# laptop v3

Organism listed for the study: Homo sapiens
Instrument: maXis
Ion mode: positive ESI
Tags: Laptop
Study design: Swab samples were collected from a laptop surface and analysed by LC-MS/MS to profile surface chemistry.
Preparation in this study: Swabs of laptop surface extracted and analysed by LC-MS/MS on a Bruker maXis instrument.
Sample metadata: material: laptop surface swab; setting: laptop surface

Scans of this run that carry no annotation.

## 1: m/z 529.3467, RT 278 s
529.3506: 999, 527.3141: 182, 527.2785: 195, 515.2747: 267, 511.3441: 162, 475.2655: 190, 452.2766: 160, 445.2868: 160, 438.2547: 160, 417.2244: 297, 347.2213: 190, 341.8686: 176, 304.1331: 162, 261.1080: 160, 227.1307: 272, 221.0735: 165, 209.0825: 162, 189.0904: 201, 184.0704: 162, 163.1119: 228, 150.0999: 267, 149.0962: 190, 148.1435: 176, 141.0868: 195, 121.1017: 215, 119.0805: 204, 105.0682: 275, 99.0453: 160

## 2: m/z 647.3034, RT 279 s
647.3036: 999, 645.3655: 217, 645.3264: 209, 644.3294: 218, 631.3524: 105, 628.3316: 119, 489.2793: 115, 460.2187: 145, 403.2468: 113, 393.2284: 127, 383.1984: 110, 375.2000: 228, 361.2323: 134, 351.1861: 107, 349.2026: 116, 336.2345: 113, 335.2179: 333, 333.1997: 207, 309.1713: 140, 293.1871: 132, 249.1491: 118, 227.1254: 171, 195.0961: 118, 179.0686: 112, 172.0846: 122, 171.1034: 113, 163.1122: 159, 145.1001: 122

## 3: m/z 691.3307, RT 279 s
691.3326: 999, 689.3886: 52, 677.3934: 69, 675.4208: 53, 533.2612: 55, 519.2968: 48, 493.2308: 46, 419.2232: 171, 391.2188: 55, 383.1945: 49, 379.2098: 53, 377.2414: 47, 375.1885: 85, 359.2758: 46, 352.2625: 46, 345.1581: 52, 336.2118: 68, 335.2274: 52, 335.1760: 61, 287.1420: 50, 271.1533: 53, 249.1095: 48, 216.1304: 55, 179.1329: 59, 179.1062: 60, 175.1169: 50, 155.0668: 63, 125.0568: 45

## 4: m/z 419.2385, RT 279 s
419.2404: 999, 417.2564: 81, 417.2216: 72, 416.1983: 41, 401.2373: 72, 362.1497: 38, 347.2317: 42, 319.1449: 40, 312.1468: 41, 303.1591: 44, 267.1569: 35, 252.1081: 39, 252.0829: 35, 222.1082: 36, 220.0859: 36, 201.1573: 52, 189.1697: 42, 173.0642: 35, 171.0969: 84, 149.0986: 40, 145.1014: 36, 125.0962: 69, 109.1060: 34, 106.0761: 34, 105.0742: 38, 100.0869: 40, 95.0261: 41, 68.9174: 36

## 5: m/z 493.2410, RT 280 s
493.2397: 999, 491.2982: 316, 491.2699: 251, 490.2875: 135, 389.1844: 109, 335.1738: 134, 305.1342: 270, 291.1609: 140, 283.1547: 137, 277.1416: 170, 267.1245: 146, 250.1064: 166, 249.1080: 279, 246.1325: 118, 245.1424: 189, 241.2375: 104, 209.1248: 160, 193.1613: 144, 177.1211: 111, 171.1051: 137, 165.0916: 132, 163.1107: 130, 151.0764: 108, 149.0951: 123, 135.1198: 127, 135.0854: 165, 111.0838: 118, 107.0848: 172

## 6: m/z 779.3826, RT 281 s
779.3822: 999, 777.4562: 225, 759.4442: 112, 759.4016: 136, 659.3734: 126, 537.3157: 125, 507.2701: 184, 467.2955: 147, 462.2595: 138, 450.1979: 145, 435.2655: 173, 423.1840: 123, 422.2189: 132, 324.1729: 166, 305.1357: 149, 227.1239: 149, 210.1290: 110, 191.1382: 113, 184.0706: 123, 177.0921: 112, 165.0939: 143, 164.1290: 115, 152.0753: 117, 152.0458: 110, 149.0919: 119, 148.1216: 110, 147.0852: 128, 139.0790: 112

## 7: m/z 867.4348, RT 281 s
867.4354: 999, 865.4940: 220, 625.3043: 134, 596.3372: 203, 575.3249: 149, 543.2974: 136, 491.2731: 149, 481.2406: 151, 463.2436: 179, 460.1628: 142, 447.2748: 142, 447.2146: 147, 425.2317: 170, 391.1869: 173, 367.2148: 240, 358.1533: 177, 311.1251: 164, 290.6880: 158, 287.0903: 151, 279.1129: 138, 203.1040: 272, 181.0245: 140, 177.0956: 158, 177.0571: 162, 163.0406: 134, 149.0975: 218, 131.0843: 246, 95.0532: 179

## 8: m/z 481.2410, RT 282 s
481.2414: 999, 479.3125: 193, 479.2867: 187, 399.3711: 97, 348.2138: 109, 330.3060: 95, 295.1478: 107, 293.1429: 132, 277.1798: 102, 275.2070: 107, 213.1254: 125, 195.1109: 149, 193.1615: 117, 180.0735: 105, 171.1010: 95, 161.0973: 95, 155.1034: 159, 148.9966: 98, 148.9602: 125, 140.0644: 105, 135.1199: 98, 134.0765: 105, 121.0701: 166, 111.0817: 98, 109.1032: 151, 109.0606: 122, 107.0880: 156, 107.0562: 97

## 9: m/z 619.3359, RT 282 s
617.3611: 889, 617.2961: 492, 616.3363: 372, 603.3826: 407, 601.3752: 391, 575.3398: 336, 561.3372: 361, 520.3187: 427, 503.3021: 412, 423.2131: 346, 421.2573: 346, 397.2190: 417, 393.2347: 367, 375.2033: 367, 335.2191: 447, 335.1862: 582, 303.1918: 372, 299.1250: 336, 292.1701: 382, 245.1357: 336, 241.0957: 447, 227.1292: 999, 225.1171: 467, 207.9741: 331, 179.1089: 502, 163.1123: 427, 149.0956: 447, 125.0981: 447

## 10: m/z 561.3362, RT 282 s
561.3412: 999, 559.3295: 300, 545.3473: 155, 505.3132: 189, 475.3011: 152, 463.2739: 138, 447.2638: 150, 446.2516: 106, 445.2539: 128, 421.2450: 167, 407.2456: 106, 379.2140: 146, 377.2296: 102, 362.1914: 101, 335.2235: 104, 335.1732: 111, 323.1895: 109, 319.1939: 119, 305.1815: 133, 277.1813: 106, 227.1295: 128, 219.1003: 112, 171.1006: 104, 144.0816: 104, 135.0811: 157, 125.0976: 104, 121.1014: 166, 119.0817: 109

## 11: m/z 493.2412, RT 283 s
493.2408: 999, 491.2950: 100, 490.3196: 55, 475.3442: 39, 431.2265: 37, 419.2864: 39, 417.2415: 35, 402.0425: 36, 361.2094: 34, 305.1382: 62, 289.1835: 41, 279.1635: 42, 267.1155: 46, 251.1294: 40, 249.1124: 71, 246.1144: 37, 237.1149: 35, 215.1082: 36, 173.1322: 46, 167.0760: 34, 166.8614: 35, 163.0715: 50, 159.1168: 51, 133.0998: 37, 125.0937: 41, 109.0811: 37, 105.0694: 35, 95.0496: 34

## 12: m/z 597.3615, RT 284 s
597.3576: 999, 595.3483: 342, 595.2922: 164, 579.3768: 87, 437.2477: 90, 421.1769: 132, 409.2550: 209, 379.2083: 126, 369.2457: 82, 353.2314: 156, 353.1847: 187, 338.2061: 86, 319.1973: 104, 283.1501: 92, 274.1497: 81, 221.1180: 85, 211.0886: 91, 209.1518: 82, 187.1108: 139, 183.1259: 82, 171.1067: 100, 167.0721: 82, 159.1209: 106, 149.0926: 109, 125.0971: 122, 121.0690: 110, 105.0684: 99, 96.0116: 83
